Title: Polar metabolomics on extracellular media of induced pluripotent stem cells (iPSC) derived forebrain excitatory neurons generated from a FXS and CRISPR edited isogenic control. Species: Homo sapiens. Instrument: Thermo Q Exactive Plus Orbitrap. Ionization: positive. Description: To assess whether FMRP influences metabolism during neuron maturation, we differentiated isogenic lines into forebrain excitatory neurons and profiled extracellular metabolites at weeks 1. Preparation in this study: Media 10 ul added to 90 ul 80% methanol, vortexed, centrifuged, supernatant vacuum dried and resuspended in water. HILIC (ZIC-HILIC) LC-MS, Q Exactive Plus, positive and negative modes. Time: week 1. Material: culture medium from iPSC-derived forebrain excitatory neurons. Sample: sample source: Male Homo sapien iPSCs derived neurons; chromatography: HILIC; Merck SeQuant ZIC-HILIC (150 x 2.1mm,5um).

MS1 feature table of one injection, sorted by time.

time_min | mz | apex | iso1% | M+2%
1.60 | 241.159 | 3.4e4 | - | -
1.60 | 210.124 | 2.8e4 | - | -
1.60 | 234.149 | 2.8e4 | - | -
1.63 | 146.118 | 1.2e5 | - | -
1.63 | 143.118 | 1.1e5 | - | -
1.63 | 234.918 | 5.1e4 | - | -
1.63 | 228.007 | 3.3e4 | - | -
1.63 | 256.059 | 3.0e4 | - | -
1.65 | 138.066 | 1.9e5 | - | -
1.65 | 178.072 | 3.6e4 | - | -
1.65 | 198.124 | 3.1e4 | - | -
1.65 | 147.092 | 2.9e4 | - | -
1.65 | 170.165 | 2.6e4 | - | -
1.68 | 125.082 | 1.8e5 | - | -
1.68 | 208.023 | 5.7e4 | - | -
1.68 | 178.115 | 5.5e4 | - | -
1.68 | 158.986 | 3.4e4 | - | -
1.68 | 179.119 | 3.3e4 | - | -
1.68 | 164.128 | 2.9e4 | - | -
1.68 | 171.076 | 2.7e4 | - | -
1.70 | 218.103 | 4.0e4 | - | -
1.70 | 246.134 | 2.7e4 | - | -
1.72 | 169.142 | 3.3e4 | - | -
1.72 | 192.113 | 3.3e4 | - | -
1.72 | 230.139 | 2.7e4 | - | -
1.75 | 199.217 | 1.0e5 | - | -
1.75 | 84.064 | 3.2e4 | - | -
1.77 | 214.984 | 4.4e4 | - | -
1.77 | 212.105 | 3.8e4 | - | -
1.77 | 169.068 | 3.7e4 | - | -
1.77 | 257.960 | 3.6e4 | - | -
1.77 | 101.116 | 2.8e4 | - | -
1.77 | 140.093 | 2.5e4 | - | -
1.80 | 155.154 | 1.8e5 | - | -
1.80 | 131.082 | 5.9e4 | - | -
1.80 | 188.129 | 3.2e4 | - | -
1.80 | 156.113 | 3.0e4 | - | -
1.80 | 126.074 | 2.9e4 | - | -
1.80 | 180.088 | 2.8e4 | - | -
1.80 | 105.074 | 2.8e4 | - | -
1.80 | 174.149 | 2.6e4 | - | -
1.82 | 163.133 | 4.1e4 | - | -
1.82 | 74.072 | 3.3e4 | - | -
1.82 | 152.107 | 3.2e4 | - | -
1.85 | 225.131 | 1.0e5 | - | -
1.85 | 182.190 | 9.9e4 | - | -
1.85 | 165.066 | 3.4e4 | - | -
1.85 | 209.103 | 3.3e4 | - | -
1.85 | 141.983 | 3.2e4 | - | -
1.87 | 663.453 | 7.6e4 | - | -
1.87 | 158.040 | 3.7e4 | - | -
1.87 | 107.049 | 3.4e4 | - | -
1.87 | 160.087 | 2.8e4 | - | -
1.89 | 371.101 | 1.5e5 | - | -
1.89 | 628.194 | 9.2e4 | - | -
1.89 | 702.213 | 9.0e4 | - | -
1.89 | 554.176 | 8.4e4 | 59 | -
1.89 | 118.083 | 7.4e4 | - | -
1.89 | 776.232 | 6.7e4 | - | -
1.89 | 445.120 | 6.3e4 | - | -
1.89 | 629.195 | 6.1e4 | - | -
1.89 | 160.076 | 4.0e4 | - | -
1.92 | 420.332 | 1.3e5 | - | -
1.92 | 485.289 | 1.2e5 | - | -
1.92 | 502.316 | 9.9e4 | - | -
1.92 | 171.138 | 8.3e4 | - | -
1.92 | 223.064 | 7.9e4 | - | -
1.92 | 213.123 | 5.7e4 | - | -
1.92 | 424.363 | 4.0e4 | - | -
1.92 | 141.139 | 3.0e4 | - | -
1.94 | 399.250 | 3.9e5 | 18 | -
1.94 | 471.294 | 2.7e5 | - | -
1.94 | 494.370 | 2.3e5 | - | -
1.94 | 388.211 | 1.3e5 | - | -
1.94 | 487.269 | 1.0e5 | - | -
1.94 | 180.130 | 5.6e4 | - | -
1.97 | 448.328 | 4.6e5 | - | -
1.97 | 118.065 | 4.4e5 | - | -
1.97 | 336.228 | 4.2e5 | - | -
1.97 | 315.123 | 3.6e5 | - | -
1.97 | 415.211 | 3.5e5 | 39 | -
1.97 | 105.034 | 3.2e5 | - | -
1.97 | 343.154 | 3.2e5 | - | -
1.97 | 360.180 | 2.1e5 | - | -
1.97 | 414.214 | 1.3e5 | - | -
1.97 | 211.180 | 9.3e4 | - | -
1.97 | 378.212 | 8.8e4 | - | -
1.97 | 279.232 | 8.5e4 | - | -
1.97 | 664.457 | 5.8e4 | - | -
1.99 | 432.238 | 3.5e5 | - | -
1.99 | 505.411 | 3.1e5 | - | -
1.99 | 332.149 | 1.9e5 | - | -
1.99 | 434.312 | 1.7e5 | - | -
1.99 | 137.096 | 1.1e5 | - | -
1.99 | 133.101 | 9.3e4 | - | -
1.99 | 452.248 | 7.1e4 | - | -
2.02 | 404.207 | 4.6e5 | 26 | -
2.02 | 105.070 | 2.4e5 | - | -
2.02 | 258.243 | 2.0e5 | - | -
2.02 | 99.044 | 1.1e5 | - | -
